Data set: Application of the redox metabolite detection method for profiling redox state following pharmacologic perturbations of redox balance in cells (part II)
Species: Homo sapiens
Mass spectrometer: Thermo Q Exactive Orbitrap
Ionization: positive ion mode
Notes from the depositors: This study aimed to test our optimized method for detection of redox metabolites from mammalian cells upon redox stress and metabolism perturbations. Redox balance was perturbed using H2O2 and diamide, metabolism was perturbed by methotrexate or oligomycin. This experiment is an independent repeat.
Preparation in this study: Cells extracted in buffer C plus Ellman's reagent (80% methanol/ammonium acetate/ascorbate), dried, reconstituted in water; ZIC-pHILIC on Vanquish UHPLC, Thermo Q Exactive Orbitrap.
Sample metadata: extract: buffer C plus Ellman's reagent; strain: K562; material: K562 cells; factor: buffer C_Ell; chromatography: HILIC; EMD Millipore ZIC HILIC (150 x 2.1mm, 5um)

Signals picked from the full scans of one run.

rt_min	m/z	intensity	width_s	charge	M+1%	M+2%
18.67	89.107	1.1e5	19	-	-	-
18.67	143.107	6.6e4	33	-	-	-
18.67	127.039	6.3e4	252	-	-	-
18.67	343.144	6.1e4	9	-	-	-
18.67	141.091	5.8e4	105	-	-	-
18.67	152.128	5.7e4	241	-	-	-
18.78	128.947	7.7e5	19	-	-	-
18.78	296.050	1.1e5	9	-	-	-
18.82	130.957	1.1e6	9	-	-	-
18.82	316.187	5.3e5	41	-	-	-
18.82	128.992	3.5e5	11	-	-	-
18.82	136.021	1.3e5	43	-	-	-
18.82	195.101	1.1e5	273	-	-	-
18.82	685.280	7.1e4	9	-	-	-
18.82	213.036	7.0e4	9	-	-	-
18.85	795.736	2.2e5	19	-	-	-
18.85	307.895	1.5e5	5	-	-	-
18.85	834.285	1.5e5	6	-	-	-
18.85	484.895	1.3e5	30	-	-	-
18.85	697.320	1.3e5	9	-	-	-
18.85	792.792	1.0e5	9	-	-	-
18.89	760.792	1.2e6	23	-	-	-
18.89	623.828	8.9e5	19	-	-	-
18.89	360.877	7.9e5	21	-	-	-
18.89	603.819	7.5e5	19	-	-	-
18.89	605.791	7.4e5	21	-	-	-
18.89	884.792	5.6e5	17	-	-	-
18.89	234.908	5.5e5	23	-	-	-
18.89	813.774	5.5e5	19	-	-	-
18.89	274.897	4.5e5	21	-	-	-
18.89	793.764	3.6e5	17	-	-	-
18.89	762.764	3.5e5	15	-	-	-
18.89	886.764	3.5e5	21	-	-	-
18.89	751.773	3.4e5	23	-	-	-
18.89	815.746	3.2e5	21	-	-	-
18.89	824.765	3.1e5	26	-	-	-
18.89	531.831	3.1e5	21	-	-	-
18.89	572.820	2.4e5	11	-	-	-
18.89	464.856	2.2e5	21	-	-	-
18.89	252.025	2.0e5	32	-	-	-
18.89	157.083	2.0e5	28	-	-	-
18.89	70.754	1.5e5	11	-	-	-
18.89	943.684	1.2e5	13	-	-	-
18.89	572.850	1.1e5	17	-	-	-
18.89	317.191	1.0e5	15	-	-	-
18.89	930.726	1.0e5	9	-	-	-
18.89	528.886	8.9e4	9	-	-	-
18.89	553.311	8.8e4	11	-	-	-
18.89	77.642	8.3e4	17	-	-	-
18.89	86.974	7.9e4	9	-	-	-
18.92	826.738	1.1e6	21	-	-	-
18.92	742.756	1.1e6	19	-	-	-
18.92	212.935	1.1e6	23	-	-	-
18.92	581.837	1.0e6	19	-	-	-
18.92	550.837	9.9e5	19	-	-	-
18.92	718.801	9.6e5	15	-	-	-
18.92	561.827	9.6e5	19	-	-	-
18.92	928.756	8.8e5	19	-	-	-
18.92	466.841	8.5e5	21	-	-	-
18.92	583.810	7.7e5	19	-	-	-
18.92	696.819	6.8e5	19	-	-	-
18.92	645.810	6.6e5	17	-	-	-
18.92	398.884	6.2e5	23	-	-	-
18.92	685.827	5.9e5	21	-	-	-
18.92	800.810	5.8e5	21	-	-	-
18.92	771.783	5.4e5	19	-	-	-
18.92	559.855	5.0e5	23	-	-	-
18.92	625.785	4.9e5	19	-	-	-
18.92	932.702	4.3e5	19	-	-	-
18.92	950.738	3.9e5	21	-	-	-
18.92	274.924	3.7e5	17	-	-	-
18.92	274.935	3.7e5	26	-	-	-
18.92	855.765	3.6e5	19	-	-	-
18.92	711.754	3.6e5	17	-	-	-
18.92	897.755	3.5e5	17	-	-	-
18.92	274.922	3.5e5	9	-	-	-
18.92	910.720	3.3e5	19	-	-	-
18.92	773.754	2.9e5	15	-	-	-
18.92	700.766	2.5e5	23	-	-	-
18.92	678.769	2.4e5	21	-	-	-
18.92	444.872	2.3e5	19	-	-	-
18.92	542.321	2.3e5	9	-	-	-
18.92	500.329	2.1e5	11	-	-	-
18.92	822.740	2.1e5	19	-	-	-
18.92	778.827	2.1e5	21	-	-	-
18.92	436.356	1.7e5	13	-	-	-
18.92	73.196	1.6e5	9	-	-	-
18.92	907.775	1.4e5	19	-	-	-
18.92	656.830	1.3e5	19	-	-	-
18.92	72.757	7.2e4	19	-	-	-
18.96	393.863	1.2e6	23	-	-	-
18.96	499.827	1.1e6	17	-	-	-
18.96	519.838	1.0e6	19	-	-	-
18.96	634.819	1.0e6	19	-	-	-
18.96	466.855	9.3e5	19	-	-	-
18.96	497.855	9.2e5	21	-	-	-
18.96	665.819	9.2e5	19	-	-	-
18.96	612.837	8.2e5	19	-	-	-
18.96	601.846	8.1e5	19	-	-	-
18.96	643.837	7.3e5	19	-	-	-
